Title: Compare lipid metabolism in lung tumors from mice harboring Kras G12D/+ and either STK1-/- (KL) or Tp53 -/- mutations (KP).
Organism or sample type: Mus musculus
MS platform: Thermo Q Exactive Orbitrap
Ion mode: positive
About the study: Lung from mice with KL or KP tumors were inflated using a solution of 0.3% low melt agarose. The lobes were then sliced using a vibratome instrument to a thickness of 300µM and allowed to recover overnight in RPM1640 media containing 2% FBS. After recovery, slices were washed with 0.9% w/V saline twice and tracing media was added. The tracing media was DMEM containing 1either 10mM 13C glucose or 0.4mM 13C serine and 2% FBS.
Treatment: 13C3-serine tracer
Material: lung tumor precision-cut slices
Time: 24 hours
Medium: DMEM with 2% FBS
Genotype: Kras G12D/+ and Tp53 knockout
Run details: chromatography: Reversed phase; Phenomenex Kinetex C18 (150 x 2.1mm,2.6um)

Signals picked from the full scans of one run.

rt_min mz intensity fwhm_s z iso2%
12.65 965.802 6.3e5 8 - -
12.65 563.540 2.4e6 6 1 -
12.65 689.514 1.6e6 5 - -
12.65 870.622 1.4e6 20 - -
12.65 738.625 1.4e6 4 - -
12.65 846.637 1.3e6 7 1 -
12.65 1583.220 1.2e6 13 - -
12.65 929.801 1.1e6 20 - -
12.65 793.571 8.9e5 5 - -
12.65 962.792 8.1e5 6 - -
12.65 836.543 7.9e5 10 - -
12.65 570.509 7.8e5 5 - -
12.65 909.773 7.3e5 6 - -
12.65 1430.092 7.1e5 8 - -
12.66 573.488 5.9e6 6 1 -
12.66 685.435 2.3e6 5 1 -
12.66 722.501 1.4e6 4 - -
12.66 629.551 1.2e6 5 - -
12.66 1458.119 1.2e6 8 - -
12.66 1475.121 1.1e6 3 - -
12.66 1511.208 1.0e6 5 - -
12.66 1547.124 8.7e5 5 1 -
12.66 782.623 7.4e5 4 - -
12.66 1340.887 7.4e5 6 - -
12.67 1342.927 4.9e6 4 1 48
12.67 1566.179 1.0e6 17 1 -
12.67 1500.169 8.5e5 7 - -
12.67 1609.233 7.9e5 4 - -
12.68 607.391 1.9e6 5 1 -
12.68 1481.115 1.8e6 10 - -
12.68 1108.772 1.5e6 4 1 -
12.68 1588.168 1.2e6 3 1 -
12.68 849.620 1.0e6 7 - -
12.68 628.588 9.8e5 3 - -
12.68 1624.224 8.1e5 7 1 -
12.68 1325.903 7.4e5 4 - -
12.68 816.629 6.9e5 6 - -
12.68 861.764 6.5e5 17 - -
12.68 1522.164 6.5e5 5 - -
12.69 882.755 2.5e6 16 - -
12.69 798.541 2.5e6 5 1 -
12.69 835.669 1.3e6 8 1 -
12.69 1587.231 1.2e6 5 - -
12.69 781.619 1.2e6 6 - -
12.69 723.511 1.1e6 3 - -
12.69 687.496 1.1e6 6 - -
12.69 1512.212 1.1e6 5 1 -
12.69 1563.156 1.0e6 12 - -
12.69 1228.998 1.0e6 3 - -
12.69 1552.112 8.2e5 3 1 -
12.69 930.840 7.3e5 13 - -
12.69 1542.221 6.6e5 3 - -
12.70 624.236 1.0e6 3 - -
12.70 1542.963 8.6e5 5 1 -
12.70 1608.230 7.9e5 3 - -
12.71 665.514 3.9e6 6 1 -
12.71 730.563 2.9e6 4 - -
12.71 1508.200 2.2e6 6 1 77
12.71 647.503 1.6e6 5 1 -
12.71 1522.118 1.2e6 16 1 -
12.71 813.547 1.1e6 4 - -
12.71 1465.140 1.1e6 9 1 82
12.71 1572.191 9.1e5 9 - -
12.71 1546.120 8.9e5 5 - -
12.71 1590.181 7.2e5 9 - -
12.72 1574.211 2.7e6 5 1 55
12.72 1528.112 2.3e6 6 1 -
12.72 1564.167 1.4e6 9 1 -
12.72 889.651 9.9e5 16 - -
12.72 579.535 7.4e5 6 - -
12.72 1134.788 2.5e6 5 1 32
12.72 1548.192 1.0e6 10 1 -
12.72 576.497 7.5e5 8 - -
12.72 863.812 7.5e5 36 - -
12.73 1556.202 2.6e6 6 1 -
12.73 1538.153 2.5e6 6 1 -
12.73 1496.163 1.7e6 6 1 -
12.73 1573.198 1.0e6 8 - -
12.73 871.625 8.9e5 21 - -
12.73 781.582 8.6e5 4 - -
12.73 642.582 6.5e5 4 - -
12.74 801.619 6.1e6 12 1 -
12.74 934.819 1.2e6 39 - -
12.74 936.750 1.2e6 8 1 -
12.74 823.669 1.1e6 6 - -
12.74 890.704 8.6e5 6 - -
12.74 826.728 8.4e5 11 - -
12.74 815.696 7.9e5 8 - -
12.75 774.541 6.6e6 6 1 -
12.75 886.768 2.1e6 16 - -
12.75 1491.156 1.2e6 8 - -
12.75 928.797 1.1e6 21 - -
12.75 793.704 1.0e6 5 - -
12.75 1582.216 8.9e5 12 - -
12.75 822.594 7.5e5 4 - -
12.75 551.551 7.3e5 5 - -
12.76 1504.111 6.0e6 5 1 69
12.76 611.540 2.5e6 5 1 -
12.76 800.557 2.3e6 6 1 -
12.76 1530.123 2.2e6 6 1 -
12.76 855.723 1.0e6 17 - -
12.76 1563.215 9.6e5 4 - -
12.76 816.588 9.5e5 5 - -
12.76 1536.132 6.8e5 4 - -
12.76 803.578 6.6e5 6 - -
12.77 1480.111 2.2e6 10 - -
12.77 788.662 1.9e6 4 - -
12.77 663.495 1.2e6 6 - -
12.77 814.692 9.2e5 10 - -
12.77 598.541 9.2e5 4 - -
12.77 889.701 8.2e5 7 - -
12.78 812.543 1.5e6 8 - -
12.78 690.543 8.1e5 6 - -
12.78 888.708 6.6e5 13 - -
12.78 838.691 6.5e5 5 - -
12.79 641.514 6.2e6 5 1 14
12.79 885.764 3.1e6 17 - -
12.79 782.651 2.3e6 7 1 -
12.79 526.482 2.0e6 5 - -
12.79 821.589 1.5e6 6 - -
12.79 1532.141 1.4e6 5 1 -
12.79 1600.225 1.3e6 13 1 -
12.79 1482.121 1.3e6 12 1 -
12.79 802.574 1.2e6 6 - -
12.79 1534.215 1.1e6 5 1 -
12.79 1487.125 1.0e6 7 - -
12.79 541.483 9.9e5 6 - -
12.79 664.499 9.5e5 3 - -
12.79 1492.165 8.9e5 5 - -
12.79 911.781 7.6e5 14 - -
12.79 825.647 7.2e5 5 - -
12.79 623.503 3.1e6 4 1 -
12.79 1507.128 2.4e6 8 - -
12.79 1020.801 1.7e6 8 1 46
12.79 696.613 1.4e6 6 - -
12.79 852.713 1.1e6 19 - -
12.79 580.594 7.6e5 3 - -
12.79 862.809 6.9e5 3 - -
12.80 808.739 2.2e6 23 - -
12.80 931.842 1.6e6 45 - -
12.80 563.465 9.8e5 4 - -
12.80 561.488 9.8e5 4 - -
12.80 639.496 7.1e5 6 - -
12.81 780.590 5.6e6 4 - -
12.81 854.720 1.8e6 17 - -
12.81 807.635 1.6e6 7 1 -
12.81 596.525 1.1e6 5 - -
12.81 1475.124 7.5e5 7 - -
12.82 1550.211 5.3e6 6 1 43
12.82 1540.167 2.5e6 9 1 -
12.82 799.630 2.0e6 5 - -
12.82 851.710 2.0e6 11 - -
12.82 1023.812 1.9e6 13 1 -
12.82 1518.176 1.4e6 16 - -
12.82 1509.165 1.1e6 4 1 -
12.82 1524.134 1.1e6 6 - -
12.82 850.632 1.1e6 11 1 -
12.82 1526.147 8.3e5 5 - -
12.82 716.595 7.2e5 5 - -
12.83 697.366 4.3e6 5 1 -
12.83 1498.121 3.2e6 5 1 -
12.83 520.472 1.9e6 5 1 -
12.83 1584.234 1.8e6 6 1 -
12.83 1508.138 1.2e6 10 1 -
12.83 912.784 6.8e5 3 - -
12.84 617.514 5.9e6 5 1 -
12.84 734.606 3.8e6 7 1 18
12.84 613.555 2.4e6 4 1 -
12.84 809.588 7.0e5 8 - -
12.84 697.617 6.7e5 5 - -
12.84 1484.138 6.7e5 5 1 -
12.85 599.503 5.9e6 5 1 10
12.85 1500.136 5.7e6 5 1 55
12.85 1542.185 3.7e6 5 1 42
12.85 1574.266 1.8e6 6 1 -
12.85 1522.177 1.3e6 9 - -
12.85 1525.139 1.1e6 5 - -
12.85 1652.315 1.0e6 6 - -
12.85 827.635 8.5e5 4 - -
12.85 826.572 8.4e5 12 - -
12.85 1598.209 8.0e5 4 - -
12.85 1567.187 8.0e5 7 - -
12.85 1519.184 7.7e5 8 - -
12.85 1025.818 6.7e5 13 - -
12.86 1492.131 6.5e6 4 1 53
12.86 574.556 3.3e6 6 1 -
12.86 592.566 2.9e6 6 - -
12.86 758.650 8.9e5 6 - -
12.86 740.557 6.5e5 14 - -
12.86 1560.236 1.8e6 7 1 36
12.86 1628.249 1.4e6 7 - -
12.86 1476.133 7.2e5 7 1 -
12.87 1626.242 2.3e6 6 - -
12.87 1542.144 1.5e6 4 1 58
12.87 1550.153 9.5e5 5 - -
12.87 1589.233 7.4e5 3 - -
12.87 1538.201 6.3e5 9 - -
12.88 790.655 3.5e6 5 1 27
12.88 805.680 1.3e6 9 1 -
12.88 655.566 9.3e5 12 - -
